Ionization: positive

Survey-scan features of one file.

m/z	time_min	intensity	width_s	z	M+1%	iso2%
801.212	5.68	2.4e2	4	1	47	-
689.200	5.72	3.7e2	5	1	31	13
689.195	5.73	3.4e2	5	-	-	-
411.035	5.79	1.2e2	4	1	19	-
557.157	5.85	1.4e2	4	1	40	-
699.187	6.05	7.7e1	3	-	-	-
158.960	6.08	1.4e2	47	-	-	-
689.203	6.13	8.0e1	7	1	54	-
430.126	6.32	7.8e1	3	-	-	-
761.218	6.40	8.5e2	4	1	36	13
796.255	6.40	2.0e2	4	1	35	-
801.212	6.40	1.9e2	3	-	-	-
557.155	6.42	3.4e2	5	1	37	-
558.154	6.42	1.1e2	4	-	-	-
130.965	6.54	7.7e1	25	-	-	-
158.959	6.61	1.4e2	8	-	-	-
113.963	7.05	7.8e1	30	-	-	-
331.076	7.07	2.5e2	5	-	-	-
527.150	7.09	1.4e2	6	-	-	-
275.197	7.15	3.5e2	6	1	22	-
351.210	7.15	2.8e2	5	-	-	-
364.130	7.15	1.2e2	6	1	33	-
195.136	7.15	1.1e2	5	1	15	-
293.207	7.16	1.9e2	3	-	-	-
158.960	7.25	1.7e2	91	-	-	-
130.966	7.41	8.0e1	111	-	-	-
353.227	7.57	2.7e2	8	1	21	-
195.136	7.58	1.4e2	8	-	-	-
277.214	7.58	1.4e2	8	-	-	-
598.310	7.66	9.9e1	3	-	-	-
483.232	7.67	8.3e1	6	1	28	-
482.226	7.68	1.6e2	7	-	-	-
197.150	7.68	1.2e2	9	-	-	-
279.090	7.68	1.0e2	5	-	-	-
179.139	7.69	3.7e2	9	1	15	2
161.130	7.69	2.7e2	9	1	16	-
269.081	7.70	1.0e2	9	-	-	-
238.063	7.71	1.3e2	8	-	-	-
111.018	7.80	8.0e1	6	-	-	-
549.302	7.91	1.8e2	11	-	-	-
567.312	7.92	9.4e1	11	-	-	-
113.963	8.01	7.9e1	94	-	-	-
158.960	8.52	1.6e2	129	-	-	-
418.219	9.07	2.0e2	18	-	-	-
409.158	9.08	2.2e2	11	1	25	-
388.182	9.11	1.3e2	16	1	27	-
387.175	9.14	4.5e2	11	-	-	-
409.155	9.16	2.0e2	4	-	-	-
432.235	9.21	1.3e2	17	-	-	-
409.160	9.23	2.0e2	3	-	-	-
158.960	10.27	1.1e2	59	-	-	-
353.262	10.47	9.7e1	5	-	-	-
699.342	10.48	8.5e1	6	-	-	-
699.350	10.49	7.8e1	15	-	-	-
476.272	10.59	1.6e2	11	-	-	-
518.317	10.62	5.7e2	13	1	29	-
476.270	10.80	1.1e2	6	1	28	-
277.213	11.06	1.4e2	18	1	23	-
522.290	11.31	9.6e1	3	-	-	-
333.239	11.34	1.9e2	19	1	26	-
158.961	11.34	7.7e1	9	-	-	-
579.271	11.35	7.7e1	10	-	-	-
478.287	11.40	3.2e2	19	-	-	-
520.332	11.42	8.1e2	31	1	32	-
479.290	11.44	9.4e1	17	-	-	-
335.256	11.48	1.0e2	21	-	-	-
353.268	11.51	1.2e2	7	-	-	-
487.241	11.52	1.3e2	21	-	-	-
579.278	11.52	9.4e1	13	-	-	-
333.237	11.53	8.9e1	8	-	-	-
537.297	11.58	9.4e1	11	-	-	-
353.266	11.73	8.1e1	4	-	-	-
313.233	12.01	9.4e1	13	-	-	-
445.305	12.01	8.8e1	6	-	-	-
335.269	12.02	1.1e2	14	-	-	-
401.283	12.05	1.5e2	14	1	26	-
357.259	12.06	1.5e2	12	-	-	-
357.255	12.08	1.5e2	6	-	-	-
496.334	12.13	2.8e2	14	1	29	-
139.988	13.57	8.4e1	6	-	-	-
139.987	13.87	9.4e1	24	-	-	-
465.258	13.92	9.5e1	15	-	-	-
311.255	13.93	2.7e2	30	1	20	-
505.249	13.94	1.7e2	27	1	30	-
143.959	14.26	7.7e1	23	-	-	-
139.987	14.33	1.0e2	47	-	-	-
139.989	14.50	8.9e1	4	-	-	-
465.257	14.76	1.8e2	39	1	26	-
447.246	14.76	1.7e2	41	-	-	-
182.962	15.11	8.6e1	55	-	-	-
139.987	15.13	2.0e2	50	-	-	-
522.496	15.13	7.8e1	28	-	-	-
141.981	15.14	1.0e2	18	-	-	-
112.517	15.16	1.0e2	44	-	-	-
447.252	15.20	9.2e1	5	-	-	-
112.014	15.20	4.3e2	52	-	-	-
505.248	15.21	2.9e2	54	-	-	-
100.507	15.22	2.2e2	44	-	-	-
111.520	15.23	1.5e2	43	-	-	-
184.984	15.23	1.3e2	71	-	-	-
113.015	15.24	9.6e1	42	-	-	-
548.515	15.24	8.5e1	9	-	-	-
111.014	15.25	8.0e2	63	-	-	-
141.981	15.27	1.1e2	11	-	-	-
536.513	15.27	9.3e1	19	-	-	-
143.959	15.30	1.3e2	58	-	-	-
538.526	15.30	9.6e1	9	-	-	-
140.994	15.30	9.2e1	38	-	-	-
576.548	15.31	7.7e1	7	-	-	-
534.497	15.32	8.8e1	51	-	-	-
507.262	15.36	1.1e2	41	-	-	-
538.524	15.39	1.1e2	4	-	-	-
522.495	15.39	9.1e1	12	-	-	-
566.561	15.39	8.7e1	9	-	-	-
524.516	15.40	9.5e1	7	-	-	-
465.263	15.40	7.7e1	7	-	-	-
536.511	15.41	1.0e2	17	-	-	-
554.549	15.42	9.2e1	5	-	-	-
606.585	15.42	8.1e1	7	-	-	-
526.528	15.43	9.0e1	10	-	-	-
594.582	15.43	8.5e1	6	-	-	-
620.597	15.44	7.8e1	14	-	-	-
508.478	15.45	7.7e1	5	-	-	-
510.495	15.47	9.3e1	28	-	-	-
141.979	15.48	8.2e1	4	-	-	-
568.571	15.48	7.7e1	17	-	-	-
524.506	15.50	9.8e1	5	-	-	-
562.526	15.51	1.1e2	21	-	-	-
604.576	15.53	9.2e1	5	1	45	-
540.543	15.54	9.4e1	7	-	-	-
608.611	15.55	8.3e1	4	-	-	-
596.604	15.58	8.6e1	22	1	38	-
548.511	15.58	9.1e1	23	1	54	-
590.556	15.59	1.1e2	11	-	-	-
562.526	15.59	9.8e1	6	1	56	-
620.607	15.60	8.8e1	12	-	-	-
622.622	15.63	1.1e2	10	-	-	-
588.537	15.64	7.7e1	4	-	-	-
524.513	15.66	9.7e1	10	-	-	-
574.523	15.66	8.7e1	18	-	-	-
526.526	15.66	8.3e1	12	1	49	-
636.626	15.66	7.7e1	3	-	-	-
384.343	15.68	1.1e2	9	-	-	-
594.590	15.68	1.1e2	15	-	-	-
406.325	15.69	4.5e2	9	1	27	-
338.338	15.69	2.8e2	9	1	27	-
552.545	15.69	1.4e2	8	-	-	-
568.568	15.69	1.1e2	14	-	-	-
636.638	15.69	8.1e1	2	-	-	-
630.593	15.69	7.8e1	16	1	44	-
510.497	15.70	8.9e1	10	-	-	-
582.577	15.71	8.3e1	4	-	-	-
588.545	15.71	7.9e1	10	-	-	-
620.606	15.72	1.0e2	6	-	-	-
632.602	15.73	9.3e1	32	-	-	-
548.510	15.75	9.2e1	36	-	-	-
524.508	15.76	1.0e2	19	1	46	-
622.616	15.76	1.0e2	21	-	-	-
550.529	15.77	1.2e2	49	-	-	-
538.527	15.78	1.3e2	75	-	-	-
562.527	15.79	1.0e2	8	1	51	-
554.556	15.80	1.2e2	20	-	-	-
608.608	15.80	1.1e2	5	-	-	-
610.619	15.80	8.1e1	20	-	-	-
634.619	15.81	9.4e1	28	-	-	-
564.541	15.82	1.5e2	42	1	51	-
576.541	15.82	1.3e2	48	-	-	-
522.499	15.82	1.0e2	21	-	-	-
540.542	15.82	9.5e1	40	-	-	-
662.646	15.82	9.1e1	21	-	-	-
552.538	15.83	1.4e2	14	1	47	-
590.557	15.83	1.3e2	37	-	-	-
596.598	15.87	8.9e1	18	-	-	-
568.567	15.89	1.1e2	4	-	-	-
562.526	15.89	1.0e2	5	-	-	-
579.556	15.91	7.8e1	8	-	-	-
566.557	15.91	1.4e2	61	-	-	-
602.552	15.91	9.0e1	10	-	-	-
616.570	15.92	8.7e1	26	-	-	-
574.531	15.92	8.5e1	20	-	-	-
632.607	15.93	9.4e1	8	-	-	-
577.540	15.93	7.7e1	15	-	-	-
630.585	15.94	8.0e1	16	-	-	-
582.588	15.95	1.0e2	14	1	47	-
604.574	15.96	1.2e2	40	1	51	-
524.514	15.96	1.1e2	16	-	-	-
562.531	15.96	9.7e1	4	-	-	-
536.511	15.97	1.1e2	79	-	-	-
526.527	15.97	7.8e1	19	-	-	-
638.649	15.97	7.7e1	15	-	-	-
284.292	15.98	8.9e1	5	-	-	-
620.600	15.99	1.2e2	11	-	-	-
660.640	15.99	7.8e1	5	-	-	-
578.558	16.00	1.5e2	68	-	-	-
550.529	16.00	1.0e2	3	-	-	-
636.632	16.00	9.8e1	18	-	-	-
622.624	16.00	9.8e1	5	-	-	-
650.654	16.00	8.4e1	9	-	-	-
562.525	16.01	1.2e2	14	-	-	-
580.570	16.02	1.6e2	19	-	-	-
